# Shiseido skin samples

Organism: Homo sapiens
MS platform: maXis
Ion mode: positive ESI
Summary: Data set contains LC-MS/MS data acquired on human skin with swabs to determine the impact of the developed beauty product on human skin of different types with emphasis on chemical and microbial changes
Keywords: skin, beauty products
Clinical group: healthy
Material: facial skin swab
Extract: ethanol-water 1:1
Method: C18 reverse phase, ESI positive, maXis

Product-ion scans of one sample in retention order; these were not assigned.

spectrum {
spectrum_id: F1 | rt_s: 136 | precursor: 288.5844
peak_mz	Intensity [%]
277.077	100
269.074	17
268.708	18
268.071	58
259.064	61
242.189	17
205.046	17
196.048	20
192.996	20
185.081	47
159.002	20
154.064	18
153.054	22
147.047	20
126.066	17
123.043	18
120.081	29
87.047	19
}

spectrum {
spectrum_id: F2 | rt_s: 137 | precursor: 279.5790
peak_mz	Intensity [%]
277.075	100
268.070	73
263.087	23
259.068	69
253.063	15
237.069	16
232.058	21
226.931	15
223.054	23
221.081	15
208.075	14
197.052	15
196.048	15
193.024	13
185.079	76
173.006	21
168.128	17
155.031	14
}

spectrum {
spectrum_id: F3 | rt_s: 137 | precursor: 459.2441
peak_mz	Intensity [%]
427.218	58
328.203	30
327.210	25
304.143	28
303.144	88
260.123	52
259.117	91
241.107	40
217.108	40
216.089	30
215.092	100
196.127	39
185.086	30
171.065	41
153.055	81
151.148	25
151.095	84
125.060	53
}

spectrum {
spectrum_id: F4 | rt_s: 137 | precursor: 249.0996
peak_mz	Intensity [%]
249.100	100
237.073	12
233.086	23
229.065	12
221.113	12
220.918	14
215.955	12
215.055	11
212.083	12
189.048	10
188.970	13
180.055	14
161.088	14
158.041	12
153.012	15
146.036	18
138.043	12
137.013	12
}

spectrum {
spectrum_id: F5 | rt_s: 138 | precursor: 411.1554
peak_mz	Intensity [%]
370.888	3
368.882	4
367.158	8
366.152	12
365.149	100
327.207	4
321.119	16
313.122	3
303.107	4
277.096	9
251.081	15
233.072	12
219.052	4
215.064	4
207.055	3
189.040	6
147.074	3
107.112	4
}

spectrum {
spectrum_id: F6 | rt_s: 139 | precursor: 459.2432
peak_mz	Intensity [%]
457.387	27
445.519	35
348.190	50
347.163	31
327.204	36
321.152	32
298.921	30
265.890	26
259.117	48
215.089	100
171.065	31
161.054	25
154.057	25
153.058	58
151.095	32
133.087	83
133.051	29
86.094	26
}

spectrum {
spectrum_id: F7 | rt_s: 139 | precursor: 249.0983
peak_mz	Intensity [%]
249.102	100
233.080	8
229.085	11
227.958	8
222.098	8
221.123	6
207.205	2
207.053	6
206.979	5
203.059	7
191.035	1
189.050	15
172.992	2
123.047	8
116.997	5
99.045	7
97.028	8
}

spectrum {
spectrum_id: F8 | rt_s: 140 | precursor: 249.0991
peak_mz	Intensity [%]
249.101	100
245.033	18
233.075	19
221.148	14
212.035	19
207.064	9
206.078	29
205.037	15
192.064	20
191.941	13
191.022	13
189.057	15
181.035	20
163.027	13
154.056	29
149.161	15
130.106	16
99.042	16
}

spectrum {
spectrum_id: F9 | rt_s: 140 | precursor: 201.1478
peak_mz	Intensity [%]
201.145	90
185.123	59
185.101	50
184.968	93
162.005	38
124.990	59
86.097	100
}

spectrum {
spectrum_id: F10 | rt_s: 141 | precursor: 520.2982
peak_mz	Intensity [%]
520.296	16
516.501	17
507.500	9
473.263	8
472.245	15
471.243	100
347.177	25
304.150	8
303.142	19
273.134	20
259.118	35
239.150	23
233.102	10
215.095	9
195.123	23
185.082	14
177.111	10
171.065	18
}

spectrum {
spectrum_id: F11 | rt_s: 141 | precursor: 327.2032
peak_mz	Intensity [%]
325.268	92
315.183	44
311.045	38
310.107	52
307.117	36
303.198	46
301.190	37
238.084	46
219.098	59
195.064	40
194.131	36
187.144	43
183.067	45
177.117	81
149.064	34
143.110	44
113.066	34
89.060	100
}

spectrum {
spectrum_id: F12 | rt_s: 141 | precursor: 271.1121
peak_mz	Intensity [%]
271.113	100
255.100	13
249.100	9
236.949	7
233.070	10
232.091	5
219.080	5
213.138	4
212.981	5
207.054	9
176.057	5
174.050	4
163.032	6
153.055	9
152.060	4
145.020	4
134.039	4
98.021	4
}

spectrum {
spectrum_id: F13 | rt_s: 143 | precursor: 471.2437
peak_mz	Intensity [%]
471.244	28
467.250	28
464.236	36
443.158	32
405.209	25
396.812	26
349.179	24
347.170	55
327.097	26
303.156	82
292.176	26
271.118	28
259.118	100
221.076	29
215.094	72
197.079	53
182.048	26
133.087	40
}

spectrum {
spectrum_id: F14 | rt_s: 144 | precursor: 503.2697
peak_mz	Intensity [%]
472.248	6
471.244	25
348.173	9
347.171	54
304.148	15
303.144	100
259.119	48
241.106	11
229.108	7
215.093	19
197.085	6
195.122	11
185.080	11
171.064	16
153.053	27
141.060	8
133.087	16
109.029	6
}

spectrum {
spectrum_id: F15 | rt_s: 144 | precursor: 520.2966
peak_mz	Intensity [%]
507.503	16
498.490	14
472.248	28
471.243	95
348.169	14
347.174	95
304.153	25
303.143	100
271.115	18
259.120	49
239.149	13
229.104	16
215.090	18
197.081	17
195.122	17
171.064	11
153.054	28
133.087	13
}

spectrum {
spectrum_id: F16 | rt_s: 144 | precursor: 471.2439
peak_mz	Intensity [%]
450.480	18
409.144	23
380.430	28
350.663	20
347.173	28
328.908	19
304.146	35
303.144	100
260.116	19
259.117	54
229.104	22
215.096	27
214.152	22
171.070	34
153.056	53
133.085	18
123.080	19
99.043	24
}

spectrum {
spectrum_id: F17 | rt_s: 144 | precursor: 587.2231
peak_mz	Intensity [%]
587.215	15
584.805	7
543.225	9
542.217	32
541.219	100
526.256	11
522.245	6
497.185	15
477.055	6
458.182	6
409.134	8
365.125	6
347.101	10
337.151	7
314.106	6
303.078	10
217.040	6
207.052	7
}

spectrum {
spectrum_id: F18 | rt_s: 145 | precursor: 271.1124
peak_mz	Intensity [%]
271.112	100
255.094	17
253.066	3
252.959	7
234.955	9
233.062	3
227.083	3
225.058	3
212.133	3
207.050	4
196.082	4
189.051	4
179.033	3
172.049	3
166.054	3
163.030	4
144.043	3
125.035	5
}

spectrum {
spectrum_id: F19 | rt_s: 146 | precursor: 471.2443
peak_mz	Intensity [%]
469.169	100
453.333	16
439.259	16
422.509	19
383.429	17
356.195	16
352.146	16
337.104	15
252.062	18
251.135	16
239.151	18
215.090	35
213.088	16
200.110	17
181.047	15
156.102	19
153.052	15
133.086	32
}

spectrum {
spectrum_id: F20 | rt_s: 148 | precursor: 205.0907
peak_mz	Intensity [%]
205.091	100
203.059	3
189.042	3
188.967	2
184.852	1
184.084	3
183.079	39
182.919	4
169.114	4
165.008	3
163.032	4
161.064	18
160.055	6
152.057	3
139.054	5
134.016	3
130.044	4
}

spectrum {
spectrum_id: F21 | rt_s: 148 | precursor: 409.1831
peak_mz	Intensity [%]
409.186	100
407.192	14
407.018	5
375.152	4
351.142	5
329.138	4
318.882	5
302.037	4
279.161	4
277.106	4
268.092	4
265.993	5
258.143	5
256.116	4
193.082	5
163.007	5
153.066	5
106.030	4
}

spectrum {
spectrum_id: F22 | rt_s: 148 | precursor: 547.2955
peak_mz	Intensity [%]
516.266	9
515.270	45
391.201	10
348.178	8
347.173	54
304.152	9
303.144	100
273.134	9
259.118	55
239.155	10
229.110	8
215.092	29
195.127	8
185.080	13
177.112	7
171.066	13
153.056	22
133.084	17
}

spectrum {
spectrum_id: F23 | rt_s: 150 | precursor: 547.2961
peak_mz	Intensity [%]
515.270	48
391.197	44
348.175	20
347.169	100
304.149	20
303.144	89
285.133	11
273.136	13
260.128	12
259.118	67
241.107	24
239.150	12
215.093	35
197.083	15
195.123	19
177.113	11
153.055	26
133.087	23
}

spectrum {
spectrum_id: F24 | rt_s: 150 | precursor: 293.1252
peak_mz	Intensity [%]
293.124	100
278.115	1
277.112	10
275.090	2
271.114	4
255.095	2
251.082	5
249.094	2
240.096	3
233.065	3
213.105	1
207.054	7
189.063	2
189.042	7
185.084	2
163.030	2
160.059	3
159.042	2
}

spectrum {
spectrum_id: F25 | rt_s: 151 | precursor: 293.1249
peak_mz	Intensity [%]
293.125	100
277.113	12
271.113	7
255.108	2
251.081	3
240.083	2
233.071	2
207.053	10
190.066	3
189.044	7
188.070	3
181.041	4
180.053	4
168.055	3
163.026	3
159.051	2
147.050	4
138.043	4
}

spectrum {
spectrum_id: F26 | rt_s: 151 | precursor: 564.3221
peak_mz	Intensity [%]
564.327	25
547.294	11
516.276	25
515.271	100
409.206	11
392.200	14
391.195	81
348.173	19
347.170	94
303.143	71
259.119	31
241.105	30
239.150	18
215.095	11
197.078	8
195.122	14
153.057	28
109.027	12
}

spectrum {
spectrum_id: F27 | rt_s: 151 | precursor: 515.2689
peak_mz	Intensity [%]
515.272	17
500.215	20
498.493	17
467.176	19
449.855	17
447.801	23
447.022	18
413.253	23
391.194	39
350.067	22
347.170	28
347.102	19
303.141	19
293.128	100
261.118	20
241.103	31
228.134	20
215.089	22
}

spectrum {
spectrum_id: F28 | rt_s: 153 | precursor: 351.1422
peak_mz	Intensity [%]
351.142	100
349.119	4
337.155	9
333.306	7
330.385	8
327.038	5
313.891	13
305.047	7
269.120	9
269.080	10
254.128	8
224.139	8
177.099	10
156.079	11
151.094	7
120.093	13
115.017	5
86.096	8
}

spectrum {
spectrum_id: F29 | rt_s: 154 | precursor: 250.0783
peak_mz	Intensity [%]
250.078	100
241.079	6
237.026	14
221.046	4
219.013	5
201.007	8
194.044	4
193.061	36
184.055	10
183.001	4
175.050	4
170.998	4
133.051	5
128.022	4
115.038	11
107.048	21
97.028	4
85.027	4
}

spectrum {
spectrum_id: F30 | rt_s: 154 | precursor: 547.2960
peak_mz	Intensity [%]
545.154	13
515.269	38
500.152	16
499.150	48
391.197	11
368.109	10
367.111	25
347.170	38
315.138	63
303.143	100
259.118	50
241.109	14
239.144	10
219.019	11
215.090	33
177.113	15
153.054	43
133.087	24
}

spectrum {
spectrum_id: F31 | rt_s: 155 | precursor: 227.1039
peak_mz	Intensity [%]
227.104	100
219.037	2
209.950	2
208.064	2
207.055	5
205.091	18
203.041	2
189.044	7
188.084	2
183.081	4
182.071	2
181.136	2
161.065	13
152.060	2
148.057	2
139.053	2
138.068	2
115.043	2
}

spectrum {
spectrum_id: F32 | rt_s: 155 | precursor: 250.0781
peak_mz	Intensity [%]
250.077	100
230.915	10
201.002	16
194.909	9
193.061	20
190.091	14
185.034	12
184.055	11
173.128	12
172.040	10
154.042	11
151.077	10
140.990	9
128.988	10
125.103	12
119.013	11
115.041	10
107.053	18
}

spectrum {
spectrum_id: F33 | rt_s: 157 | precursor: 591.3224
peak_mz	Intensity [%]
559.298	19
436.228	14
435.222	50
392.199	20
391.196	100
348.170	18
347.172	88
303.144	63
285.134	16
259.116	38
241.107	24
239.148	12
215.092	16
197.081	20
195.122	13
177.111	13
153.054	15
133.087	12
}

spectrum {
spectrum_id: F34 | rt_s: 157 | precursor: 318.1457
peak_mz	Intensity [%]
318.147	100
316.138	29
304.896	7
301.152	12
294.129	8
286.018	7
283.152	8
240.044	6
229.110	7
223.107	6
219.084	10
212.918	6
193.072	8
188.126	6
188.065	6
182.072	6
181.043	8
125.061	6
}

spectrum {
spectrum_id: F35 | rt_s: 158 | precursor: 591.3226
peak_mz	Intensity [%]
560.304	11
559.297	32
435.224	49
392.200	22
391.197	100
347.171	74
304.148	11
303.144	47
285.130	16
260.123	16
259.120	56
241.112	22
239.151	14
197.082	14
195.120	18
153.054	29
133.086	16
109.029	12
}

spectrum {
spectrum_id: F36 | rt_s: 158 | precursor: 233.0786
peak_mz	Intensity [%]
233.078	100
226.967	9
213.928	9
210.990	14
203.934	9
193.085	15
188.079	10
174.066	8
160.894	9
}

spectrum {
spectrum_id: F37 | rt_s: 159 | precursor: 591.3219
peak_mz	Intensity [%]
560.299	11
559.301	24
391.192	22
347.170	71
303.144	100
259.118	70
241.107	15
239.145	13
229.107	9
215.095	18
197.082	11
195.123	20
185.082	9
177.113	10
171.063	9
153.054	29
133.085	10
109.028	9
}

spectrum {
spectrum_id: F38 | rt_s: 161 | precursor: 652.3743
peak_mz	Intensity [%]
652.377	100
604.326	25
603.321	82
479.247	15
436.225	17
435.221	65
392.199	14
391.196	71
347.169	54
303.142	33
283.176	10
259.120	28
241.107	14
215.092	12
197.082	14
171.064	12
153.057	18
133.086	19
}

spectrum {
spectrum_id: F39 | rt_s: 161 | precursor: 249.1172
peak_mz	Intensity [%]
249.118	100
233.067	7
227.105	18
227.064	1
221.116	1
218.093	1
207.056	4
205.092	9
196.082	1
194.043	1
193.064	1
189.045	2
183.079	8
174.074	2
161.073	3
139.053	1
131.082	1
89.058	1
}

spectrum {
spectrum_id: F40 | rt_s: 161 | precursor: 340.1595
peak_mz	Intensity [%]
340.160	100
338.653	11
338.158	36
337.654	25
329.107	16
329.040	9
320.100	11
318.142	7
313.155	7
305.167	7
261.117	7
239.093	8
219.077	7
209.089	7
196.083	10
195.052	11
140.038	8
134.091	10
}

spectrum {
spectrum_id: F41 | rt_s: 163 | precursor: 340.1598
peak_mz	Intensity [%]
340.160	100
338.151	15
337.653	5
329.104	14
320.103	17
303.209	4
278.092	4
269.007	5
262.094	6
249.112	12
219.094	4
215.090	5
195.064	7
188.061	4
174.994	4
173.079	6
167.070	4
153.054	5
}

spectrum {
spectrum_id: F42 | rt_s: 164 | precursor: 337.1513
peak_mz	Intensity [%]
337.153	100
322.141	3
321.138	3
321.124	3
277.093	4
259.121	3
251.081	4
233.069	4
225.061	2
207.054	6
189.043	3
177.113	2
173.076	2
168.150	2
161.064	4
153.055	2
138.043	5
89.062	3
}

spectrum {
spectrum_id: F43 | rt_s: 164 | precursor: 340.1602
peak_mz	Intensity [%]
340.158	100
338.158	16
329.111	19
323.138	11
320.098	56
299.912	8
269.012	12
263.115	10
249.111	18
239.155	9
219.080	17
197.088	9
193.065	8
181.048	11
171.082	8
167.069	11
153.060	8
107.070	11
}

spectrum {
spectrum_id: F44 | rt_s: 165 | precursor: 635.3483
peak_mz	Intensity [%]
604.325	10
603.323	34
435.222	11
392.207	10
391.195	57
359.164	8
348.174	10
347.172	100
304.147	7
303.144	68
285.136	9
283.177	8
259.118	29
241.108	14
239.150	9
215.091	11
197.079	12
153.054	30
}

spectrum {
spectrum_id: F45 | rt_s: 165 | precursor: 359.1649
peak_mz	Intensity [%]
359.166	100
347.170	3
344.155	3
343.154	5
337.150	6
335.168	3
321.130	3
303.145	4
277.095	3
261.131	3
259.121	2
251.081	6
233.072	4
217.104	5
207.053	3
189.045	4
188.068	3
181.050	4
}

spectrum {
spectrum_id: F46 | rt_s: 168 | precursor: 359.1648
peak_mz	Intensity [%]
359.166	100
343.656	5
343.152	13
337.144	3
277.095	6
261.132	4
251.077	5
247.100	3
246.097	3
233.071	6
217.107	4
207.054	3
193.063	3
189.047	9
183.081	3
182.071	4
173.079	3
163.027	3
}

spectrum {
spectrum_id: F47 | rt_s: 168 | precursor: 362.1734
peak_mz	Intensity [%]
362.173	100
360.661	3
360.173	10
359.664	11
344.678	3
322.144	4
305.164	3
285.134	3
263.111	4
261.133	4
239.146	3
222.977	3
217.117	3
199.060	3
171.066	3
167.073	6
133.085	4
89.059	3
}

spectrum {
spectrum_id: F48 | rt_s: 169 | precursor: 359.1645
peak_mz	Intensity [%]
359.164	100
343.652	2
343.153	4
337.150	5
305.153	4
261.130	5
259.121	2
251.083	7
233.069	4
217.107	3
207.052	4
197.078	3
193.063	4
189.045	3
182.070	2
181.047	3
173.076	5
153.055	5
}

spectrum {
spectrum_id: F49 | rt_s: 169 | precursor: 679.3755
peak_mz	Intensity [%]
648.350	10
647.350	29
479.252	7
436.222	11
435.222	62
392.198	16
391.197	88
348.176	11
347.170	100
303.144	51
285.133	23
283.175	9
259.120	14
241.111	20
239.150	14
197.081	13
153.056	12
133.084	9
}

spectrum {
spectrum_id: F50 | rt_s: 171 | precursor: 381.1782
peak_mz	Intensity [%]
381.178	100
365.163	8
359.162	4
349.186	3
347.169	3
305.158	3
277.093	6
261.132	8
241.107	3
233.070	3
217.108	8
207.056	4
189.043	5
173.078	7
160.058	5
145.016	4
133.086	6
129.051	6
}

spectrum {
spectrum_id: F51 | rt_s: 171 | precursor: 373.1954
peak_mz	Intensity [%]
347.165	16
327.137	15
306.168	14
305.161	50
285.132	13
262.133	24
261.133	100
217.103	77
197.083	21
193.071	16
173.079	35
171.066	13
168.121	20
153.054	26
133.086	26
129.053	22
109.032	30
89.060	42
}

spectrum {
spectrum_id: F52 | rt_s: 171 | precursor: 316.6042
peak_mz	Intensity [%]
314.103	100
306.097	27
305.089	42
301.059	24
299.087	26
294.064	24
286.213	25
277.017	25
270.128	24
249.115	79
239.076	25
233.068	36
221.870	26
203.068	26
201.045	31
187.081	51
181.049	32
149.058	33
}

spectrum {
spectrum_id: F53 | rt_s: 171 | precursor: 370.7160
peak_mz	Intensity [%]
329.149	20
305.158	50
295.141	16
285.137	30
284.190	17
283.176	28
261.132	100
259.119	19
249.111	24
239.149	35
217.104	49
195.124	26
177.112	20
173.080	45
153.053	32
151.101	58
122.064	16
89.066	23
}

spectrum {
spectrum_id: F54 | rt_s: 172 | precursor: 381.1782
peak_mz	Intensity [%]
381.179	100
357.687	5
349.184	5
347.172	4
305.154	3
277.096	4
261.132	10
251.079	5
241.110	3
233.068	6
217.107	14
207.062	3
189.045	4
182.071	5
173.080	9
160.055	7
153.053	5
129.053	5
}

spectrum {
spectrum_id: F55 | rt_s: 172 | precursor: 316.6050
peak_mz	Intensity [%]
305.103	44
301.152	100
259.043	22
250.997	28
250.116	29
249.117	33
249.087	24
236.053	22
231.099	26
219.096	22
201.027	22
196.005	30
189.086	29
187.076	26
171.106	22
167.072	51
159.091	32
101.974	21
}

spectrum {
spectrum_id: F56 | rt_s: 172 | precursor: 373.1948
peak_mz	Intensity [%]
349.177	60
329.165	29
305.159	46
303.149	32
261.131	71
251.122	24
241.105	34
239.157	24
239.132	20
231.100	20
221.135	20
217.102	100
215.093	26
188.065	22
177.113	29
173.077	98
153.060	22
133.090	24
}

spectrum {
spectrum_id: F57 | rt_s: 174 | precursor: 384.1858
peak_mz	Intensity [%]
384.188	100
382.180	15
381.681	9
347.174	14
327.200	7
305.158	7
241.105	9
239.147	11
197.083	8
195.123	24
177.110	8
173.079	7
153.058	8
151.096	23
133.087	19
109.027	10
107.072	8
89.060	17
}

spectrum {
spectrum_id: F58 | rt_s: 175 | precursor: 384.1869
peak_mz	Intensity [%]
384.186	100
382.179	17
381.679	18
349.186	8
283.173	14
261.132	8
241.109	10
239.147	12
197.082	10
195.122	31
177.110	11
173.080	8
171.066	8
153.055	22
151.096	24
133.086	17
109.033	9
89.060	13
}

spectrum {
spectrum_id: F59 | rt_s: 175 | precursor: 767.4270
peak_mz	Intensity [%]
735.438	18
735.392	37
567.298	50
524.281	33
523.271	98
480.257	23
479.246	96
436.228	30
435.223	100
391.198	47
373.190	17
347.166	17
329.161	26
303.148	29
285.137	21
133.086	25
109.029	21
89.058	20
}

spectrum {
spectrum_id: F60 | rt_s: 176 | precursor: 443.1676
peak_mz	Intensity [%]
443.163	100
441.166	20
427.271	22
424.321	22
424.106	27
422.161	35
403.181	23
400.145	28
382.903	24
360.379	33
299.192	30
292.038	39
284.687	27
264.099	21
246.149	20
200.071	29
169.118	28
159.073	36
}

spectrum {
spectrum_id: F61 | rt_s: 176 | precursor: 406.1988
peak_mz	Intensity [%]
406.201	100
404.199	5
403.689	6
350.182	5
349.229	3
349.186	4
312.133	3
303.142	7
277.094	5
261.137	4
241.112	3
239.153	7
217.104	3
215.088	3
195.121	4
151.100	4
133.085	5
89.061	7
}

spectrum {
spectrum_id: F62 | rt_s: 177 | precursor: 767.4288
peak_mz	Intensity [%]
736.416	13
735.402	37
567.299	14
523.273	30
479.246	43
435.226	85
392.215	14
391.194	100
347.171	65
329.162	18
303.145	39
285.138	26
283.174	15
259.115	13
241.109	41
197.083	26
153.055	25
109.027	14
}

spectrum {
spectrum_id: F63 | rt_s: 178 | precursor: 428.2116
peak_mz	Intensity [%]
428.213	100
426.207	7
425.703	17
401.209	2
393.209	3
391.197	3
349.185	6
306.162	2
305.156	7
262.134	4
261.131	7
241.107	4
218.108	3
217.103	6
216.122	4
173.080	8
133.085	4
89.056	2
}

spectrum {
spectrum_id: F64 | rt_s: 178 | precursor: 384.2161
peak_mz	Intensity [%]
377.122	12
347.108	12
325.157	17
303.146	14
285.134	19
283.178	20
283.099	11
241.110	19
240.150	25
239.150	55
195.121	100
153.054	27
151.097	49
135.091	11
133.090	20
126.072	12
89.062	26
83.092	13
}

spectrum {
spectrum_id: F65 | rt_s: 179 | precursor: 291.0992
peak_mz	Intensity [%]
291.100	100
284.090	30
282.091	41
280.006	24
273.113	22
271.087	42
265.122	30
257.172	22
249.004	21
245.159	27
215.092	23
181.050	54
179.025	21
175.081	25
174.967	21
156.094	26
127.041	22
116.987	22
}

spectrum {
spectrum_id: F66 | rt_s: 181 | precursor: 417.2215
peak_mz	Intensity [%]
402.210	21
349.180	27
347.180	20
305.156	85
303.144	20
285.131	19
262.129	19
261.131	100
241.105	35
218.114	23
217.108	93
177.115	21
173.079	67
153.059	21
133.082	24
129.052	49
109.026	41
89.060	36
}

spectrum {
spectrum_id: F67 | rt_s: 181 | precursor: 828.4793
peak_mz	Intensity [%]
828.486	100
825.965	63
779.440	13
567.299	7
523.273	34
480.246	11
479.255	28
435.222	29
392.211	9
391.194	31
347.162	17
285.134	12
242.107	10
241.110	11
177.113	13
153.053	8
133.086	20
125.059	7
}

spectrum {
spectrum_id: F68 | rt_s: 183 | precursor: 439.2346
peak_mz	Intensity [%]
437.234	36
415.187	30
393.209	68
373.179	27
349.182	28
305.153	62
303.147	28
283.177	37
261.132	61
241.105	43
239.150	34
217.104	100
195.118	41
173.080	24
153.055	41
151.100	35
133.086	60
89.062	30
}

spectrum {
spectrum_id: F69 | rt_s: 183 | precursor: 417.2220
peak_mz	Intensity [%]
401.228	44
401.159	53
391.199	42
361.190	39
273.138	35
261.131	100
247.096	36
239.151	85
217.104	63
197.077	37
195.121	98
177.112	46
173.080	52
148.059	46
135.088	37
131.070	47
109.031	55
89.059	61
}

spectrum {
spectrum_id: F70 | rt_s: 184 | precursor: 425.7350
peak_mz	Intensity [%]
393.215	38
391.195	84
329.158	61
327.202	42
303.141	92
261.136	61
239.151	89
227.070	41
217.104	56
195.122	100
167.071	47
162.106	37
153.057	62
151.098	60
111.050	40
109.027	48
89.060	46
81.031	42
}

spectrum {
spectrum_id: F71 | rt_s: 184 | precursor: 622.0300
peak_mz	Intensity [%]
622.030	100
620.314	19
619.812	31
619.310	43
619.183	13
605.185	5
555.612	5
540.010	7
524.274	6
457.986	6
422.211	5
347.145	6
327.214	6
303.142	9
302.028	5
274.978	7
241.099	7
212.109	5
}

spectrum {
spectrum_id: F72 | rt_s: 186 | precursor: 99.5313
peak_mz	Intensity [%]
97.030	100
88.027	55
84.112	17
80.993	36
80.952	18
80.914	14
79.016	58
}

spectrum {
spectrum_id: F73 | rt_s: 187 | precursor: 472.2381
peak_mz	Intensity [%]
472.241	100
470.238	11
469.733	16
469.230	18
435.223	9
393.215	6
349.182	10
305.156	14
283.174	8
261.132	11
241.114	7
239.150	6
217.102	11
195.121	6
173.079	7
153.056	7
133.088	7
89.062	6
}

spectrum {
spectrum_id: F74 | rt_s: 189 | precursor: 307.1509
peak_mz	Intensity [%]
307.149	100
305.136	8
289.186	10
288.827	4
286.076	27
272.941	7
268.088	9
263.152	9
261.082	13
247.113	7
227.143	9
192.109	10
191.061	12
183.159	5
164.105	13
157.101	7
133.103	7
127.071	9
}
